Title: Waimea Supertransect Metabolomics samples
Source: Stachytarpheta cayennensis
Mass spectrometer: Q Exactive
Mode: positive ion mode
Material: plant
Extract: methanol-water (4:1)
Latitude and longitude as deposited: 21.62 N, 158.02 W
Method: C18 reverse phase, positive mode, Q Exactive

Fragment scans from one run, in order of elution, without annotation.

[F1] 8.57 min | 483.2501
#1 {483.2499, 1162}
#2 {422.8067, 380}
#3 {310.2291, 455}
#4 {253.1196, 9999}
#5 {240.2323, 2434}
#6 {238.0956, 544}
#7 {225.0882, 355}
#8 {193.9013, 398}

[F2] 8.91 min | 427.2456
#1 {427.2449, 9999}
#2 {315.1191, 1887}
#3 {310.2213, 305}
#4 {301.7287, 273}
#5 {301.1412, 604}
#6 {167.1041, 1299}
#7 {142.9772, 341}

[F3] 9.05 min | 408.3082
#1 {310.2060, 700}
#2 {278.2065, 557}
#3 {266.1726, 2610}
#4 {250.1774, 9999}
#5 {248.1618, 770}
#6 {221.1751, 2624}
#7 {206.1524, 1391}
#8 {192.1361, 1600}
#9 {186.2208, 565}
#10 {178.1200, 1488}
#11 {164.1046, 2210}
#12 {150.0889, 1479}
#13 {136.0732, 1421}
#14 {122.0581, 616}
#15 {121.9945, 499}
#16 {108.0427, 1199}
#17 {94.0269, 3503}
#18 {81.0191, 7773}

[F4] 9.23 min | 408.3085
#1 {310.2356, 586}
#2 {266.1718, 1998}
#3 {250.1775, 9638}
#4 {248.1615, 856}
#5 {236.1618, 1197}
#6 {221.1746, 3493}
#7 {220.1674, 835}
#8 {206.1512, 2055}
#9 {192.1361, 2110}
#10 {178.1204, 1781}
#11 {164.1046, 2047}
#12 {150.0891, 1683}
#13 {136.0732, 1515}
#14 {122.0582, 815}
#15 {108.0423, 1091}
#16 {95.0348, 633}
#17 {94.0267, 4311}
#18 {81.0190, 9999}

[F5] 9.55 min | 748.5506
#1 {231.1378, 9999}
#2 {213.1274, 1616}
#3 {203.1430, 2287}
#4 {189.1272, 665}
#5 {185.1329, 467}
#6 {175.1114, 431}
#7 {161.1321, 867}
#8 {161.0959, 508}
#9 {145.1008, 378}
#10 {131.0855, 479}

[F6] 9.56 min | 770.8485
#1 {430.9134, 516}
#2 {401.4546, 321}
#3 {362.9236, 1276}
#4 {226.9514, 9999}
#5 {158.9639, 5908}
#6 {90.9771, 4636}

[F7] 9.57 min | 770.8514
#1 {430.9156, 884}
#2 {362.9265, 1435}
#3 {226.9514, 9999}
#4 {158.9640, 5405}
#5 {90.9772, 3823}

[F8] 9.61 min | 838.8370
#1 {712.3995, 318}
#2 {430.9140, 1249}
#3 {362.9262, 2047}
#4 {226.9513, 9999}
#5 {158.9639, 5864}
#6 {90.9770, 4423}

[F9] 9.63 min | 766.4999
#1 {725.4743, 9999}
#2 {495.3441, 1594}
#3 {253.1198, 1200}

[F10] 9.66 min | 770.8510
#1 {430.9131, 637}
#2 {362.9261, 1237}
#3 {226.9513, 9999}
#4 {158.9640, 6000}
#5 {90.9771, 4560}

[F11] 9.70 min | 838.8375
#1 {430.9140, 1055}
#2 {362.9255, 1853}
#3 {294.9391, 346}
#4 {226.9513, 9999}
#5 {158.9640, 6035}
#6 {90.9771, 4487}

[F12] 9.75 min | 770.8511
#1 {430.9114, 562}
#2 {362.9259, 1586}
#3 {226.9514, 9999}
#4 {158.9640, 5507}
#5 {90.9771, 4389}

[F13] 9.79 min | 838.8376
#1 {430.9128, 1131}
#2 {362.9264, 1658}
#3 {226.9514, 9999}
#4 {158.9641, 5322}
#5 {90.9771, 4379}

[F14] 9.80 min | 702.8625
#1 {362.9259, 1501}
#2 {294.9383, 388}
#3 {226.9513, 9999}
#4 {158.9640, 6367}
#5 {90.9771, 4682}

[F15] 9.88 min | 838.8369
#1 {430.9176, 939}
#2 {362.9261, 2002}
#3 {294.9378, 372}
#4 {226.9513, 9999}
#5 {158.9640, 5688}
#6 {90.9771, 4343}

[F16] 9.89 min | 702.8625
#1 {362.9256, 1335}
#2 {226.9513, 9999}
#3 {158.9639, 6318}
#4 {90.9771, 4738}

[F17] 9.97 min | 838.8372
#1 {430.9131, 1271}
#2 {362.9267, 1539}
#3 {226.9512, 9999}
#4 {158.9640, 5839}
#5 {90.9771, 3869}

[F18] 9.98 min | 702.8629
#1 {362.9261, 1466}
#2 {294.9399, 319}
#3 {226.9514, 9999}
#4 {158.9640, 6137}
#5 {90.9771, 4875}

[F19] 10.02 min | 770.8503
#1 {430.9144, 620}
#2 {362.9258, 1540}
#3 {294.9402, 347}
#4 {226.9512, 9999}
#5 {158.9640, 5668}
#6 {90.9771, 4707}

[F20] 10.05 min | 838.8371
#1 {430.9141, 1030}
#2 {362.9259, 1897}
#3 {226.9512, 9999}
#4 {158.9640, 6435}
#5 {90.9771, 4443}

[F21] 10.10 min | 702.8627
#1 {362.9256, 1401}
#2 {294.9390, 363}
#3 {226.9513, 9999}
#4 {158.9640, 5898}
#5 {90.9771, 4736}

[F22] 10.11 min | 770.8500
#1 {430.9123, 601}
#2 {362.9261, 1249}
#3 {226.9513, 9999}
#4 {158.9640, 6523}
#5 {90.9771, 4692}

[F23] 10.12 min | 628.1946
#1 {429.0911, 813}
#2 {373.0801, 709}
#3 {371.1011, 2483}
#4 {359.0283, 2147}
#5 {355.0696, 9999}
#6 {341.0186, 412}
#7 {303.0210, 420}
#8 {299.0614, 4108}
#9 {297.0818, 551}
#10 {285.0095, 5917}
#11 {281.0508, 1081}
#12 {268.9785, 1334}
#13 {227.0223, 818}
#14 {225.0427, 2888}
#15 {223.0634, 5283}
#16 {167.0554, 797}
#17 {149.0449, 938}
#18 {91.0579, 3020}

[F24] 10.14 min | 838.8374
#1 {430.9140, 1059}
#2 {362.9255, 1903}
#3 {294.9400, 343}
#4 {226.9513, 9999}
#5 {158.9640, 5693}
#6 {90.9771, 4013}

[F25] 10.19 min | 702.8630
#1 {362.9259, 1307}
#2 {226.9513, 9999}
#3 {158.9640, 5878}
#4 {90.9771, 4148}

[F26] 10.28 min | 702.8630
#1 {430.9134, 329}
#2 {362.9262, 1568}
#3 {294.9388, 304}
#4 {226.9513, 9999}
#5 {158.9641, 5888}
#6 {90.9771, 5053}

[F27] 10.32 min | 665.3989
#1 {619.3928, 1926}
#2 {597.4127, 9999}
#3 {402.7153, 326}
#4 {90.9770, 2196}

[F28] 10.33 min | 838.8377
#1 {430.9143, 1068}
#2 {362.9267, 1781}
#3 {294.9400, 312}
#4 {226.9513, 9999}
#5 {158.9641, 6098}
#6 {90.9772, 3471}

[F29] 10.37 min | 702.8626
#1 {362.9255, 1471}
#2 {226.9513, 9999}
#3 {158.9640, 6225}
#4 {90.9771, 4458}

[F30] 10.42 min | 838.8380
#1 {430.9131, 1367}
#2 {362.9258, 1753}
#3 {226.9513, 9999}
#4 {158.9640, 5556}
#5 {90.9771, 4521}

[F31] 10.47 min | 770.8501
#1 {430.9142, 446}
#2 {362.9258, 1438}
#3 {226.9512, 9999}
#4 {158.9640, 6059}
#5 {90.9771, 4665}

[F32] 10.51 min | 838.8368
#1 {430.9115, 832}
#2 {362.9261, 1612}
#3 {294.9394, 323}
#4 {226.9514, 9999}
#5 {158.9640, 5781}
#6 {90.9771, 4509}

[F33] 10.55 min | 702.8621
#1 {362.9260, 1208}
#2 {294.9390, 332}
#3 {226.9514, 9999}
#4 {158.9641, 6176}
#5 {90.9771, 4594}

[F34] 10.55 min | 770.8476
#1 {430.9133, 576}
#2 {362.9259, 1496}
#3 {226.9513, 9999}
#4 {158.9641, 6093}
#5 {90.9771, 4804}

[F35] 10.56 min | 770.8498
#1 {430.9158, 575}
#2 {362.9255, 1603}
#3 {226.9513, 9999}
#4 {158.9640, 6025}
#5 {90.9771, 4355}

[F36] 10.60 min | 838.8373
#1 {430.9134, 1242}
#2 {362.9267, 1826}
#3 {294.9387, 313}
#4 {226.9513, 9999}
#5 {158.9641, 5424}
#6 {90.9771, 3652}

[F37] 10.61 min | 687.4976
#1 {231.1378, 9999}
#2 {213.1273, 1603}
#3 {203.1425, 2406}
#4 {189.1277, 798}
#5 {185.1323, 500}
#6 {175.1481, 361}
#7 {161.1324, 1178}
#8 {161.0962, 598}
#9 {147.0804, 384}
#10 {145.1012, 352}
#11 {131.0857, 352}

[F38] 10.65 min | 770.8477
#1 {430.9154, 526}
#2 {362.9253, 1538}
#3 {226.9513, 9999}
#4 {158.9639, 5839}
#5 {90.9771, 4538}

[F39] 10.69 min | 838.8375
#1 {430.9123, 1332}
#2 {362.9276, 1755}
#3 {310.1820, 324}
#4 {294.9384, 383}
#5 {226.9513, 9999}
#6 {158.9639, 5854}
#7 {90.9771, 3444}

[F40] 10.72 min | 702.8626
#1 {362.9252, 1531}
#2 {226.9513, 9999}
#3 {158.9639, 5971}
#4 {90.9771, 4438}

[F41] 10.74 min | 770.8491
#1 {430.9136, 730}
#2 {362.9255, 1249}
#3 {294.9389, 353}
#4 {226.9512, 9999}
#5 {158.9639, 6318}
#6 {90.9771, 4223}

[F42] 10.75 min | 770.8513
#1 {430.9123, 404}
#2 {362.9250, 1507}
#3 {294.9388, 415}
#4 {226.9514, 9999}
#5 {158.9640, 5336}
#6 {90.9771, 4819}

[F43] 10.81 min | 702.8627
#1 {362.9263, 1363}
#2 {294.9393, 398}
#3 {231.1373, 572}
#4 {226.9513, 9999}
#5 {158.9640, 5751}
#6 {90.9771, 4555}

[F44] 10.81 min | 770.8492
#1 {430.9121, 666}
#2 {362.9272, 1250}
#3 {294.9400, 421}
#4 {226.9514, 9999}
#5 {158.9640, 6454}
#6 {90.9771, 5346}

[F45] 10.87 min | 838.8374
#1 {430.9143, 803}
#2 {362.9268, 1539}
#3 {226.9513, 9999}
#4 {226.9288, 497}
#5 {158.9641, 5341}
#6 {90.9770, 3542}

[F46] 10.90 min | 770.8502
#1 {430.9135, 817}
#2 {362.9253, 1105}
#3 {294.9382, 329}
#4 {226.9513, 9999}
#5 {226.9287, 472}
#6 {158.9641, 5551}
#7 {90.9771, 4343}

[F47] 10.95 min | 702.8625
#1 {362.9254, 1294}
#2 {294.9391, 309}
#3 {226.9513, 9999}
#4 {158.9640, 5986}
#5 {90.9771, 5385}

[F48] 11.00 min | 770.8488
#1 {751.1790, 352}
#2 {430.9130, 536}
#3 {362.9266, 1394}
#4 {314.0292, 339}
#5 {265.1405, 334}
#6 {233.0348, 306}
#7 {226.9513, 9999}
#8 {158.9639, 6840}
#9 {92.0387, 330}
#10 {90.9771, 3938}

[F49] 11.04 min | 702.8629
#1 {362.9263, 1535}
#2 {226.9513, 9999}
#3 {158.9640, 6733}
#4 {90.9771, 4631}

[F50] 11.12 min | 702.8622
#1 {430.9117, 420}
#2 {362.9271, 1136}
#3 {294.9386, 488}
#4 {226.9513, 9999}
#5 {158.9640, 6747}
#6 {90.9771, 5170}

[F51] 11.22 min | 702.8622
#1 {362.9258, 1055}
#2 {226.9513, 9999}
#3 {158.9641, 5888}
#4 {90.9771, 4926}

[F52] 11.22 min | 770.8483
#1 {581.9169, 309}
#2 {430.9132, 596}
#3 {362.9264, 1279}
#4 {305.1868, 322}
#5 {226.9513, 9999}
#6 {158.9641, 5942}
#7 {152.8895, 304}
#8 {90.9771, 3801}

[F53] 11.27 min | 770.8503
#1 {430.9146, 590}
#2 {362.9265, 1451}
#3 {310.1802, 339}
#4 {226.9513, 9999}
#5 {158.9639, 6235}
#6 {90.9771, 4338}

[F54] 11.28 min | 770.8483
#1 {430.9139, 649}
#2 {362.9266, 1340}
#3 {226.9512, 9999}
#4 {226.9286, 566}
#5 {158.9639, 5825}
#6 {90.9771, 4658}

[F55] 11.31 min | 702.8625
#1 {430.9169, 307}
#2 {362.9254, 1493}
#3 {294.9381, 334}
#4 {226.9513, 9999}
#5 {158.9639, 5522}
#6 {90.9771, 5253}

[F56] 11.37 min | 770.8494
#1 {430.9144, 727}
#2 {362.9254, 1307}
#3 {226.9513, 9999}
#4 {226.9287, 509}
#5 {158.9639, 6118}
#6 {90.9771, 4316}

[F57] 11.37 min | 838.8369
#1 {832.6043, 373}
#2 {430.9126, 1305}
#3 {362.9268, 1853}
#4 {294.9382, 477}
#5 {226.9514, 9999}
#6 {158.9641, 6015}
#7 {90.9771, 3342}

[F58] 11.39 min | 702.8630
#1 {362.9258, 1243}
#2 {294.9380, 316}
#3 {226.9514, 9999}
#4 {158.9640, 5454}
#5 {90.9771, 4199}

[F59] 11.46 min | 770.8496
#1 {430.9138, 598}
#2 {362.9246, 1604}
#3 {226.9513, 9999}
#4 {158.9640, 6410}
#5 {90.9771, 4736}

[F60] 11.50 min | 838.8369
#1 {430.9134, 879}
#2 {362.9267, 1734}
#3 {294.9405, 408}
#4 {226.9512, 9999}
#5 {158.9639, 5444}
#6 {90.9771, 4138}
